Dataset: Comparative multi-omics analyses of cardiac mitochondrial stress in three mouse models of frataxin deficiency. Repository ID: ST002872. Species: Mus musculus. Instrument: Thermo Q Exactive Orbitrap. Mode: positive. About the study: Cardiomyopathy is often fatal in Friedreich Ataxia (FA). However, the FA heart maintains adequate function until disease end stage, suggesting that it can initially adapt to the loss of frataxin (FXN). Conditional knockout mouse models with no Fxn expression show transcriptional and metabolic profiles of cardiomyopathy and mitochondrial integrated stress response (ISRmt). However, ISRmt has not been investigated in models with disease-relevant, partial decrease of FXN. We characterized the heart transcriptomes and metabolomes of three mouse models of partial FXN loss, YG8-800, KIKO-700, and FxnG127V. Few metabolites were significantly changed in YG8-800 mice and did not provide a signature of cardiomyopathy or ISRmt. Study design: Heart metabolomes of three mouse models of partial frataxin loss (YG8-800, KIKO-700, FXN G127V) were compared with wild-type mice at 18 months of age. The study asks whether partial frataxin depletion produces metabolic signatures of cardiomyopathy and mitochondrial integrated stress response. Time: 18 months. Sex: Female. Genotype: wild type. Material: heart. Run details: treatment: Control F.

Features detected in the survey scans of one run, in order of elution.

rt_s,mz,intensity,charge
614,336.105,1.5e5,-
614,156.070,1.5e5,-
614,114.055,1.4e5,-
614,126.066,1.4e5,-
614,180.044,1.3e5,-
614,420.332,1.0e5,-
614,348.070,9.7e4,-
614,234.077,9.4e4,-
614,155.118,8.9e4,-
614,191.164,8.7e4,-
614,152.082,8.6e4,-
614,156.102,7.8e4,-
614,215.158,7.7e4,-
614,258.076,7.3e4,-
614,136.039,5.6e4,-
616,140.011,3.9e5,-
616,356.077,1.9e5,-
616,223.058,1.3e5,-
616,230.027,1.2e5,-
616,98.984,1.2e5,-
616,686.201,8.8e4,-
616,164.070,8.7e4,-
616,86.071,8.7e4,-
616,138.091,7.5e4,-
616,154.086,7.1e4,-
616,208.075,6.8e4,-
616,277.162,6.8e4,-
616,111.092,6.4e4,-
616,153.138,6.2e4,-
616,157.097,5.8e4,-
616,185.092,5.0e4,-
616,187.096,4.9e4,-
617,146.165,5.0e5,-
617,204.123,4.7e5,1
617,246.181,2.5e5,-
617,173.021,2.3e5,-
617,168.077,1.8e5,-
617,153.033,1.6e5,-
617,169.986,1.5e5,-
617,160.133,1.4e5,-
617,111.030,9.8e4,-
617,149.023,9.5e4,-
617,137.059,9.1e4,-
617,248.170,8.2e4,-
617,203.114,8.2e4,-
617,160.108,8.1e4,-
617,217.107,7.6e4,-
617,163.050,7.0e4,-
617,166.051,6.8e4,-
617,177.123,6.5e4,-
617,181.097,6.1e4,-
617,165.066,6.1e4,-
617,177.066,5.8e4,-
618,229.155,2.8e5,-
618,157.074,2.4e5,-
618,227.060,1.4e5,-
618,322.106,1.3e5,-
618,190.107,9.7e4,-
618,119.090,9.6e4,-
618,225.072,8.4e4,-
618,150.091,8.3e4,-
618,95.024,7.6e4,-
618,293.195,6.6e4,-
618,294.207,6.4e4,-
618,165.113,6.0e4,-
618,358.197,5.7e4,-
618,248.149,5.2e4,-
618,210.112,5.2e4,-
618,308.091,5.2e4,-
618,180.102,5.0e4,-
619,773.077,4.2e5,-
619,485.071,3.5e5,-
619,465.099,2.4e5,-
619,185.056,2.1e5,-
619,162.076,1.6e5,-
619,735.100,1.4e5,-
619,507.121,1.2e5,-
619,832.240,1.1e5,-
619,166.097,1.0e5,-
619,389.345,9.1e4,-
619,184.097,7.8e4,-
619,314.032,7.0e4,-
619,160.097,6.9e4,-
619,170.092,6.4e4,-
619,611.184,6.0e4,-
619,279.159,5.8e4,-
619,241.227,5.3e4,-
619,158.118,5.2e4,-
620,235.042,5.2e5,-
620,610.086,2.9e5,-
620,172.097,1.7e5,-
620,92.016,1.5e5,-
620,395.024,1.2e5,-
620,157.134,1.1e5,-
620,97.076,1.0e5,-
620,536.165,1.0e5,-
620,235.154,9.2e4,-
620,237.169,8.8e4,-
620,194.102,8.8e4,-
620,164.092,8.3e4,-
